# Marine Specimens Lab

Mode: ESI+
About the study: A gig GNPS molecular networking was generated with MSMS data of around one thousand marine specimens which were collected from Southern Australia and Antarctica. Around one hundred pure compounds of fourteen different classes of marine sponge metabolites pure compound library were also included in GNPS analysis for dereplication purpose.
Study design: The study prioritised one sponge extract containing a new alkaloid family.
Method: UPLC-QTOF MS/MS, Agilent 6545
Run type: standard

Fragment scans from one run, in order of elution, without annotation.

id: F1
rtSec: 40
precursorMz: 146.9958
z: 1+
x: [101.046, 102.995, 103.062]
h: [0.574, 0.738, 1.000]

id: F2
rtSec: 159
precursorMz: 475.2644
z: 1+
x: [119.085, 123.040, 147.117, 175.122, 191.103, 211.080, 211.094, 266.908, 331.185, 345.213]
h: [0.225, 1.000, 0.274, 0.211, 0.214, 0.276, 0.235, 0.246, 0.772, 0.469]

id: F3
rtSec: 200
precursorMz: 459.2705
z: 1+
x: [123.041, 139.029, 239.136, 255.119, 256.183, 257.151, 301.023, 315.194, 316.204, 459.273]
h: [0.180, 0.177, 0.171, 0.163, 0.165, 0.164, 0.238, 1.000, 0.281, 0.202]

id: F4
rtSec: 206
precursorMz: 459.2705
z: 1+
x: [105.066, 123.041, 137.089, 160.085, 204.009, 231.164, 257.150, 315.194, 316.198, 356.231]
h: [0.131, 0.368, 0.136, 0.169, 0.155, 0.140, 0.209, 1.000, 0.443, 0.194]

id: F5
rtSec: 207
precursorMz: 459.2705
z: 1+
x: [101.058, 122.065, 123.043, 164.081, 173.092, 239.139, 315.192, 316.194, 317.189, 357.200]
h: [0.065, 0.108, 0.179, 0.075, 0.087, 0.066, 1.000, 0.172, 0.087, 0.091]

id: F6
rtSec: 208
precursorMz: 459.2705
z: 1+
x: [139.046, 140.046, 165.058, 173.097, 174.099, 187.147, 215.183, 315.196, 316.197, 357.204]
h: [0.124, 0.099, 0.097, 0.241, 0.083, 0.087, 0.087, 1.000, 0.414, 0.283]

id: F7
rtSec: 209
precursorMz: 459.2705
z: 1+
x: [122.068, 123.040, 131.048, 165.057, 173.096, 217.060, 315.192, 316.196, 317.204, 391.209]
h: [0.067, 0.087, 0.101, 0.074, 0.068, 0.128, 1.000, 0.109, 0.057, 0.065]

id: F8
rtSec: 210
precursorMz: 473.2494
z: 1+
x: [116.045, 123.041, 135.040, 139.043, 147.077, 160.084, 166.051, 197.123, 202.135, 341.196]
h: [1.000, 0.893, 0.545, 0.657, 0.507, 0.773, 0.907, 0.496, 0.634, 0.607]

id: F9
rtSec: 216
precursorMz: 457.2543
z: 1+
x: [119.092, 123.043, 159.115, 211.089, 240.008, 313.173, 314.178, 315.190, 337.199, 357.195]
h: [0.142, 1.000, 0.142, 0.228, 0.147, 0.685, 0.519, 0.401, 0.151, 0.151]

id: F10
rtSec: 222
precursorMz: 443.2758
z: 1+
x: [123.039, 126.043, 133.099, 139.032, 146.017, 149.127, 242.152, 299.203, 357.227, 443.279]
h: [1.000, 0.323, 0.208, 0.235, 0.269, 0.223, 0.310, 0.562, 0.295, 0.445]

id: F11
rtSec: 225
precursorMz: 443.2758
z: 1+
x: [110.035, 123.043, 123.079, 139.037, 152.017, 160.086, 224.077, 299.204, 300.199, 342.214]
h: [0.136, 1.000, 0.284, 0.452, 0.132, 0.266, 0.156, 0.194, 0.190, 0.202]

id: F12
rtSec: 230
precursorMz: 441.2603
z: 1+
x: [110.030, 123.038, 139.031, 185.087, 212.089, 227.136, 228.138, 241.123, 297.175, 339.186]
h: [0.211, 1.000, 0.744, 0.128, 0.310, 0.152, 0.206, 0.132, 0.362, 0.512]

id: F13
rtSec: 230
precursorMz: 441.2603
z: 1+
x: [123.038, 133.102, 139.031, 209.096, 285.140, 288.143, 299.194, 353.191, 354.180, 354.212]
h: [1.000, 0.162, 0.564, 0.239, 0.236, 0.288, 0.384, 0.142, 0.156, 0.219]

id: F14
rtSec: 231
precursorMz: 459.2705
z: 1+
x: [118.040, 121.100, 123.042, 135.041, 139.041, 146.107, 185.126, 200.077, 269.181, 297.178]
h: [0.147, 0.374, 0.761, 0.524, 1.000, 0.196, 0.203, 0.203, 0.145, 0.152]

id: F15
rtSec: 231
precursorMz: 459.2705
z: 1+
x: [111.077, 123.042, 139.036, 140.036, 173.131, 187.144, 221.109, 253.156, 297.180, 298.174]
h: [0.176, 1.000, 0.970, 0.444, 0.241, 0.291, 0.171, 0.173, 0.158, 0.329]

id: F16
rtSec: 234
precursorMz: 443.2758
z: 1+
x: [123.039, 135.120, 139.036, 160.120, 194.986, 223.093, 301.210, 356.226, 425.281, 443.274]
h: [1.000, 0.343, 0.723, 0.226, 0.266, 0.201, 0.224, 0.213, 0.204, 0.424]

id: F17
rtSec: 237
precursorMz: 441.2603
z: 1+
x: [110.034, 123.041, 139.035, 148.120, 184.088, 185.093, 253.154, 297.178, 298.179, 356.228]
h: [0.207, 1.000, 0.264, 0.168, 0.278, 0.220, 0.317, 0.719, 0.411, 0.197]

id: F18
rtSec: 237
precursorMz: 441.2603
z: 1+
x: [118.039, 121.061, 123.042, 139.033, 185.090, 212.093, 229.114, 242.122, 297.180, 298.175]
h: [0.191, 0.370, 0.827, 0.732, 0.151, 0.415, 0.235, 0.287, 1.000, 0.287]

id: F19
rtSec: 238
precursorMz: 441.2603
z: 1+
x: [118.036, 123.041, 139.035, 140.040, 186.098, 209.073, 241.117, 254.153, 297.181, 298.185]
h: [0.158, 1.000, 0.206, 0.169, 0.183, 0.196, 0.163, 0.131, 0.870, 0.189]

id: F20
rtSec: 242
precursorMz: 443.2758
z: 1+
x: [110.041, 119.084, 123.042, 139.038, 186.086, 213.117, 259.122, 299.195, 300.198, 341.212]
h: [0.054, 0.064, 1.000, 0.757, 0.066, 0.105, 0.062, 0.219, 0.123, 0.048]

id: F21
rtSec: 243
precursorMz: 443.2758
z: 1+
x: [110.029, 121.061, 123.041, 135.113, 139.036, 211.087, 299.197, 300.194, 307.154, 428.748]
h: [0.177, 0.044, 0.348, 0.104, 0.510, 0.153, 1.000, 0.047, 0.037, 0.074]

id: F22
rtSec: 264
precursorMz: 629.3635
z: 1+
x: [101.059, 123.042, 124.043, 139.034, 151.072, 188.122, 195.061, 211.092, 355.226, 441.267]
h: [0.186, 1.000, 0.305, 0.149, 0.218, 0.190, 0.355, 0.340, 0.309, 0.162]

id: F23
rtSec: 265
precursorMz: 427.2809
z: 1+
x: [109.101, 119.082, 123.040, 139.035, 140.039, 147.114, 161.037, 174.141, 175.104, 349.279]
h: [0.806, 0.143, 0.873, 1.000, 0.237, 0.230, 0.174, 0.120, 0.162, 0.196]

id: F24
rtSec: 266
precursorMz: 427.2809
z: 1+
x: [107.088, 109.104, 110.110, 119.084, 123.042, 139.037, 161.131, 215.136, 221.110, 427.276]
h: [0.275, 0.184, 0.127, 0.077, 1.000, 0.514, 0.179, 0.158, 0.097, 0.090]

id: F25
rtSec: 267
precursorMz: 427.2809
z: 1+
x: [105.066, 109.097, 121.110, 123.041, 123.116, 138.876, 139.034, 140.040, 154.048, 211.096]
h: [0.634, 0.857, 0.079, 1.000, 0.216, 0.071, 0.513, 0.171, 0.148, 0.115]

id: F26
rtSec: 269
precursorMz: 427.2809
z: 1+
x: [105.067, 109.100, 110.033, 119.080, 123.041, 124.117, 139.038, 140.035, 148.120, 427.283]
h: [0.178, 0.547, 0.089, 0.132, 1.000, 0.205, 0.367, 0.152, 0.021, 0.082]

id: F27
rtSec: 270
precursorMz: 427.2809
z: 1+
x: [105.071, 107.086, 109.100, 123.046, 124.042, 131.087, 139.039, 161.127, 164.148, 241.195]
h: [0.552, 0.242, 1.000, 0.677, 0.588, 0.223, 0.995, 0.306, 0.181, 0.549]
